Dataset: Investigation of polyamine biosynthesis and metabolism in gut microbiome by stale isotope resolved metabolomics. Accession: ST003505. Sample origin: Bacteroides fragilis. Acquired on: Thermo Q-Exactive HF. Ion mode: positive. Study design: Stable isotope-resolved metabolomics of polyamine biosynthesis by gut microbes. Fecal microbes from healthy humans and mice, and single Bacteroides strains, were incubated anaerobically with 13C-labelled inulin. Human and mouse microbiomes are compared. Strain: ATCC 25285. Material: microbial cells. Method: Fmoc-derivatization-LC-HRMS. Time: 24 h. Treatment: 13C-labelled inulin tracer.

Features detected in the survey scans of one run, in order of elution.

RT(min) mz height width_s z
8.01 357.1991 3.5e6 10 -
8.01 551.1758 2.4e6 10 2
8.01 548.2492 1.6e6 6 -
8.01 730.3558 1.4e6 11 -
8.02 443.1603 5.5e6 11 1
8.02 362.2976 3.9e6 14 -
8.02 199.0295 3.0e6 22 -
8.02 216.5835 2.7e6 8 -
8.02 622.4579 2.4e6 9 1
8.02 158.0944 1.5e6 10 -
8.02 550.2141 1.3e6 6 -
8.02 352.1547 1.1e6 9 -
8.02 524.1707 9.7e5 10 -
8.02 344.6204 9.6e5 12 -
8.02 92.0374 7.9e5 30 -
8.03 111.0395 4.1e6 7 -
8.03 102.0343 3.5e6 2 -
8.03 227.0244 3.4e6 18 -
8.03 335.1391 2.0e6 9 -
8.03 245.0350 1.9e6 10 -
8.03 231.0289 1.3e6 16 -
8.03 470.0953 1.1e6 16 -
8.03 522.1729 1.1e6 10 -
8.03 228.1709 1.1e6 10 -
8.03 209.5576 9.9e5 4 -
8.03 90.0555 9.6e5 9 -
8.03 565.2659 8.2e5 10 -
8.03 174.0763 8.2e5 8 -
8.03 252.5941 7.9e5 6 -
8.04 254.1499 5.1e6 9 1
8.04 171.9918 1.7e6 17 -
8.04 599.7001 1.5e6 9 -
8.04 313.2931 9.2e5 9 -
8.04 437.1388 8.9e5 9 -
8.04 143.9970 8.7e5 7 -
8.04 552.1789 8.0e5 9 -
8.04 353.1454 8.0e5 4 -
8.05 213.0183 4.1e6 17 -
8.05 98.5125 2.6e6 12 -
8.05 304.8730 2.4e6 4 -
8.05 413.1653 1.6e6 10 -
8.05 110.0204 1.2e6 4 -
8.05 321.1236 1.1e6 11 -
8.05 217.0852 8.4e5 9 -
8.05 148.0186 8.2e5 9 -
8.06 222.0190 1.1e6 5 -
8.07 218.0469 1.8e6 12 -
8.07 154.9903 1.1e6 10 -
8.07 536.1888 8.3e5 4 -
8.07 324.2897 7.7e5 6 -
8.08 537.6522 3.7e6 4 2
8.08 265.1098 7.7e5 6 -
8.09 158.1541 5.6e6 12 1
8.09 312.2897 2.8e6 19 -
8.09 497.1233 2.8e6 5 1
8.09 272.2859 1.6e6 8 -
8.09 508.6496 1.4e6 3 2
8.09 536.6904 1.0e6 4 -
8.10 99.5316 6.5e6 4 -
8.10 412.3211 3.6e6 8 1
8.10 482.2109 3.4e6 12 -
8.10 705.2030 2.7e6 4 1
8.10 719.1906 2.2e6 9 1
8.10 396.1024 2.2e6 6 1
8.10 364.0854 1.5e6 4 -
8.10 331.0966 1.5e6 6 2
8.10 647.1964 1.3e6 3 1
8.10 472.2212 1.1e6 12 -
8.10 483.1344 1.0e6 5 -
8.10 439.1179 7.9e5 3 -
8.10 223.5730 7.8e5 4 -
8.10 212.0652 2.9e6 5 2
8.10 414.1131 2.4e6 5 1
8.10 434.1713 1.7e6 14 -
8.10 386.1180 1.2e6 4 -
8.10 661.1860 1.0e6 4 -
8.11 522.6651 6.1e6 10 1
8.11 191.5518 3.2e6 6 -
8.11 223.0639 2.3e6 8 -
8.11 493.6623 1.4e6 6 2
8.11 521.2017 1.1e6 3 2
8.11 358.6360 1.1e6 7 -
8.11 142.0177 9.9e5 3 -
8.11 199.5382 8.3e5 3 -
8.12 200.5570 2.4e6 5 -
8.12 195.0712 1.7e6 5 2
8.12 183.0442 1.2e6 5 -
8.12 164.0499 9.4e5 5 -
8.12 479.6469 8.6e5 7 -
8.14 411.1128 9.3e5 5 -
8.14 568.7205 8.2e5 5 -
8.16 345.6139 5.7e6 10 -
8.16 523.1666 3.6e6 8 -
8.16 483.2136 1.5e6 14 -
8.17 655.3953 6.2e6 11 1
8.17 231.0920 2.6e6 7 -
8.17 371.1965 2.0e6 11 -
8.17 255.1592 1.7e6 10 -
8.17 608.2049 1.3e6 6 -
8.17 187.0658 8.9e5 6 -
8.18 501.2022 4.9e6 11 1
8.18 734.4734 3.9e6 6 1
8.18 611.4053 3.5e6 16 -
8.18 425.2070 2.8e6 10 -
8.18 473.1476 2.1e6 6 -
8.18 225.1963 1.7e6 11 -
8.18 704.1822 9.2e5 6 -
8.18 324.4399 8.9e5 5 -
8.19 691.2223 1.9e6 6 -
8.19 282.2793 1.9e6 9 -
8.19 562.2039 1.4e6 5 -
8.19 516.2109 1.1e6 6 -
8.19 635.1964 1.1e6 5 -
8.20 149.0639 7.3e6 11 -
8.20 118.0865 6.8e6 33 -
8.20 304.8694 6.4e6 3 -
8.20 308.1281 6.3e6 9 -
8.20 409.1757 5.3e6 12 1
8.20 464.6594 4.7e6 7 -
8.20 326.1568 3.4e6 8 -
8.20 713.1834 1.9e6 9 1
8.20 299.1470 1.7e6 6 -
8.20 595.4101 1.3e6 6 -
8.20 284.1554 1.0e6 5 -
8.20 222.1125 8.9e5 6 -
8.21 673.2441 5.1e6 7 -
8.21 705.1882 3.9e6 8 1
8.21 670.7452 1.9e6 4 -
8.21 381.1122 1.3e6 5 -
8.21 172.0756 1.3e6 9 -
8.21 467.1491 1.1e6 8 -
8.22 213.1234 3.0e6 7 -
8.22 120.0658 2.0e6 7 -
8.22 612.4085 1.7e6 14 -
8.22 78.0192 1.5e6 8 -
8.22 798.2695 1.4e6 6 -
8.22 326.4738 1.2e6 4 -
8.23 298.1439 6.5e6 9 -
8.23 190.0862 4.5e6 7 -
8.23 465.1614 4.0e6 8 -
8.23 607.2017 2.7e6 10 -
8.23 549.7342 2.4e6 4 2
8.23 413.6522 2.1e6 6 -
8.23 176.0625 2.0e6 12 -
8.23 260.0787 1.9e6 11 -
8.23 324.0543 1.8e6 10 -
8.23 309.1315 1.6e6 10 -
8.23 112.0396 1.6e6 9 -
8.23 152.0625 1.3e6 12 -
8.23 643.2758 1.3e6 8 -
8.23 239.1029 9.6e5 7 -
8.24 534.1944 6.1e6 4 2
8.24 494.2284 5.3e6 10 1
8.24 539.1758 4.3e6 12 -
8.24 380.0581 3.7e6 12 -
8.24 498.1697 3.4e6 5 2
8.24 674.2466 2.2e6 8 -
8.24 388.0522 2.0e6 10 -
8.24 742.3651 1.8e6 4 -
8.24 670.2435 1.7e6 7 -
8.24 603.1801 1.6e6 7 -
8.24 382.0962 1.5e6 10 -
8.24 81.5348 1.3e6 8 -
8.24 695.2337 1.3e6 11 -
8.24 81.5335 1.3e6 12 -
8.24 715.1805 1.3e6 9 -
8.24 112.9863 1.2e6 7 -
8.24 84.0450 1.1e6 7 -
8.24 139.0547 9.5e5 6 -
8.25 526.2004 1.8e6 8 -
8.25 112.9843 1.2e6 10 -
8.25 75.0241 1.2e6 8 -
8.26 180.0852 4.8e6 7 -
8.26 479.1965 4.6e6 5 -
8.26 658.2563 3.0e6 7 2
8.26 136.0758 2.3e6 13 -
8.26 169.5483 1.1e6 6 -
8.27 240.1019 6.0e6 7 -
8.27 952.4273 3.9e6 9 1
8.27 414.1535 1.9e6 6 -
8.27 541.6902 1.9e6 5 -
8.27 714.3023 1.5e6 2 -
8.27 541.1879 1.5e6 6 -
8.27 343.1650 1.2e6 8 -
8.27 730.2797 5.5e6 6 1
8.27 339.0652 3.2e6 13 -
8.27 495.6912 2.8e6 8 2
8.27 490.6825 2.8e6 4 -
8.27 412.8072 2.7e6 7 2
8.27 589.1646 2.1e6 10 -
8.27 177.0701 1.9e6 12 -
8.27 741.3620 1.6e6 13 -
8.27 172.1099 1.5e6 10 -
8.27 540.1788 1.5e6 8 -
8.27 113.9640 9.9e5 2 -
8.27 366.7969 8.8e5 4 -
8.28 392.1939 5.2e6 13 -
8.28 397.1760 3.7e6 7 -
8.28 719.3797 1.5e6 7 -
8.28 670.4968 1.3e6 12 -
8.29 179.0707 5.3e6 7 -
8.29 691.1736 1.6e6 12 -
8.29 429.1235 1.5e6 11 -
8.29 179.0647 1.4e6 12 -
8.29 180.0656 1.4e6 8 -
8.30 500.6701 8.3e6 11 2
8.30 537.2497 7.6e6 7 1
8.30 412.3058 6.3e6 8 1
8.30 281.2952 5.6e6 8 1
8.30 415.1350 5.6e6 20 -
8.30 182.0814 5.1e6 9 -
8.30 338.1045 5.0e6 7 -
8.30 457.6511 4.4e6 6 -
8.30 178.3936 3.7e6 12 -
8.30 179.7815 3.0e6 13 -
8.30 179.1028 2.7e6 6 -
8.30 322.6251 2.5e6 9 2
8.30 286.3104 2.4e6 9 -
8.30 459.1551 2.3e6 6 -
8.30 490.1810 1.8e6 6 -
8.30 369.2467 1.8e6 7 -
8.30 165.0548 1.6e6 6 -
8.30 189.1235 1.5e6 11 -
8.30 224.1280 1.5e6 14 -
8.30 105.7017 1.3e6 11 -
8.30 605.1376 1.1e6 6 -
8.31 675.2006 5.4e6 16 1
8.31 412.2592 4.2e6 8 1
8.31 112.0760 3.8e6 9 -
8.31 304.8767 3.8e6 5 -
8.31 661.2130 3.0e6 10 1
8.31 91.7988 2.7e6 10 -
8.31 716.2638 2.6e6 14 -
8.31 91.8006 2.3e6 10 -
8.31 365.1724 2.1e6 7 -
8.31 761.3861 2.0e6 10 -
8.31 105.6996 1.8e6 12 -
8.31 521.2013 1.6e6 5 -
8.31 318.0920 1.6e6 9 -
8.31 426.2489 1.3e6 4 -
8.31 178.0736 1.2e6 8 -
8.31 366.7153 1.2e6 4 -
8.32 418.3893 4.1e6 8 -
8.32 677.1581 2.0e6 15 -
8.32 404.1493 1.8e6 11 -
8.32 178.0523 1.4e6 4 -
8.32 659.2237 1.1e6 11 -
8.33 350.0795 4.8e6 10 -
8.33 86.0970 4.4e6 8 -
8.33 128.1072 3.8e6 15 -
8.33 165.0701 2.7e6 16 -
8.33 178.9185 2.7e6 7 -
8.34 390.3577 1.6e6 8 -
8.34 534.1798 1.4e6 10 -
8.34 92.0500 9.2e5 8 -
8.35 757.3842 6.3e6 14 -
8.35 268.1333 3.9e6 9 1
8.35 487.6576 3.1e6 10 2
8.35 656.2278 2.6e6 8 2
8.35 326.3055 1.9e6 12 -
8.35 886.2903 1.2e6 8 -
8.35 717.2664 1.0e6 3 -
8.35 163.0391 9.7e5 28 -
8.36 407.1652 3.0e6 6 -
8.36 415.6365 2.1e6 14 -
8.36 367.1587 2.0e6 7 -
8.36 662.1887 1.9e6 14 -
8.36 648.2003 1.6e6 14 -
8.36 678.1614 1.4e6 7 -
8.36 178.9509 1.4e6 6 -
8.36 368.0807 1.4e6 18 -
8.36 102.0342 1.1e6 6 -
8.37 450.6439 6.6e6 15 2
8.37 972.3281 1.5e6 9 1
8.37 135.0806 1.4e6 12 -
8.37 439.1179 1.3e6 14 -
8.37 416.1164 1.2e6 4 -
8.37 179.0658 1.0e6 5 -
8.37 521.7030 8.9e5 8 -
8.38 623.2385 6.3e6 7 1
8.38 649.2206 5.7e6 8 2
8.38 302.1500 2.2e6 10 -
8.38 358.6357 1.9e6 17 -
8.38 88.0399 1.9e6 9 -
8.38 514.1941 1.7e6 11 2
8.38 91.0588 1.6e6 10 -
8.38 91.0548 1.3e6 6 -
8.39 642.2122 6.2e6 9 2
8.39 179.0783 6.1e6 9 -
8.39 329.1496 4.6e6 10 -
8.39 958.3121 1.7e6 10 1
8.39 384.0528 1.5e6 8 -
8.39 652.4965 8.9e5 9 -
8.40 758.3878 2.0e6 17 1
8.40 75.6098 7.7e5 10 -
8.41 661.1853 4.8e6 15 -
8.41 478.6659 1.6e6 10 2
8.41 372.1022 1.6e6 16 -
8.41 442.6554 1.2e6 4 -
8.42 347.3352 9.0e5 13 -
8.42 177.0701 8.5e5 6 -
8.42 647.1967 4.6e6 13 -
8.42 459.1913 1.1e6 10 -
8.42 212.0834 9.2e5 13 -
8.43 363.1339 7.6e6 10 1
8.43 205.0573 5.0e6 17 2
8.43 411.0866 1.3e6 12 -
8.43 179.2533 1.2e6 3 -
8.43 400.0972 9.0e5 5 -
8.43 952.4274 8.6e5 5 -
8.43 223.5914 8.3e5 9 -
8.44 331.0966 5.1e6 15 2
8.44 650.4893 2.5e6 10 1
8.44 569.7277 1.2e6 8 -
8.44 296.0895 9.6e5 6 -
8.44 152.0626 8.4e5 8 -
8.44 194.1178 8.4e5 5 -
8.44 650.7248 8.1e5 4 -
8.45 346.3316 3.5e6 12 -
8.45 458.1531 2.1e6 10 -
8.45 338.6063 2.0e6 9 -
8.45 451.6471 1.4e6 8 -
8.45 221.0923 1.3e6 10 -
8.45 359.1375 1.3e6 5 -
8.45 341.1580 1.3e6 8 -
8.45 339.1704 1.3e6 9 -
8.45 178.9205 9.7e5 4 -
8.45 566.1886 7.8e5 6 -
8.46 269.1691 1.0e6 9 -
8.46 679.2236 7.8e5 4 -
8.47 640.4403 2.2e6 11 -
8.47 366.0424 1.6e6 16 -
8.47 467.2179 1.3e6 10 -
8.47 570.2293 1.2e6 9 -
8.47 555.2237 8.3e5 7 -
8.47 98.0605 8.3e5 8 -
8.48 304.8694 1.8e6 3 -
8.48 498.1701 1.6e6 5 -
8.48 242.1863 1.6e6 9 -
8.48 193.5493 1.3e6 17 -
8.49 268.1657 7.7e6 9 -
8.49 340.1546 5.7e6 10 -
8.49 448.1869 4.9e6 9 1
8.49 344.3162 2.5e6 10 1
8.49 400.3785 2.4e6 12 1
8.49 507.2034 2.3e6 9 -
8.49 178.0521 1.5e6 12 -
8.49 563.2216 1.4e6 6 -
8.49 562.7202 1.2e6 8 -
8.49 358.3314 1.1e6 5 -
8.49 355.0378 9.3e5 9 -
8.49 362.1367 8.9e5 13 -
8.50 180.5546 4.5e6 13 -
8.50 639.4370 4.4e6 13 -
8.50 593.1863 4.2e6 18 1
8.50 111.0395 3.2e6 8 -
8.50 318.3188 2.9e6 11 1
8.50 395.1187 1.4e6 16 -
8.50 641.4431 1.3e6 13 1
8.50 407.0687 1.3e6 16 -
8.50 605.1364 8.8e5 12 -
8.50 576.7355 7.8e5 5 -
8.51 357.3558 2.3e6 13 -
8.51 154.9903 1.5e6 11 -
8.51 540.1791 1.4e6 6 -
8.51 486.2367 1.2e6 8 -
8.51 498.6718 8.0e5 12 -
8.51 388.3424 7.7e5 7 -
8.52 684.5129 1.4e6 13 -
8.52 607.2016 1.1e6 8 -
8.52 534.6816 8.4e5 12 -
8.53 196.0521 3.0e6 16 2
8.53 341.1080 2.7e6 17 -
8.53 203.0597 1.9e6 14 2
8.53 439.2230 1.4e6 12 1
8.53 371.1519 1.3e6 10 2
8.53 181.0566 1.2e6 12 -
8.53 391.2846 7.7e5 14 -
8.54 143.0397 5.0e6 16 -
8.54 140.9972 1.7e6 12 -
8.54 345.1123 1.4e6 7 2
8.54 350.0692 1.1e6 14 -
8.54 97.9918 1.0e6 15 -
8.54 364.0849 9.5e5 6 -
8.55 169.0467 4.9e6 15 -
8.56 102.0135 1.4e6 15 -
8.56 94.0456 1.1e6 15 -
8.56 439.1867 8.4e5 12 -
8.57 90.5264 6.1e6 15 -
8.57 99.5316 5.9e6 10 -
8.57 88.0237 1.0e6 14 -
8.57 102.5096 9.6e5 15 -
8.58 506.6703 2.0e6 3 2
8.58 130.0081 1.4e6 13 -
8.58 189.0396 9.2e5 8 -
8.58 195.0807 7.6e5 17 -
8.59 508.2445 5.0e6 13 1
8.59 499.6621 2.4e6 3 2
8.59 367.1181 2.1e6 8 -
8.59 120.0239 1.9e6 14 -
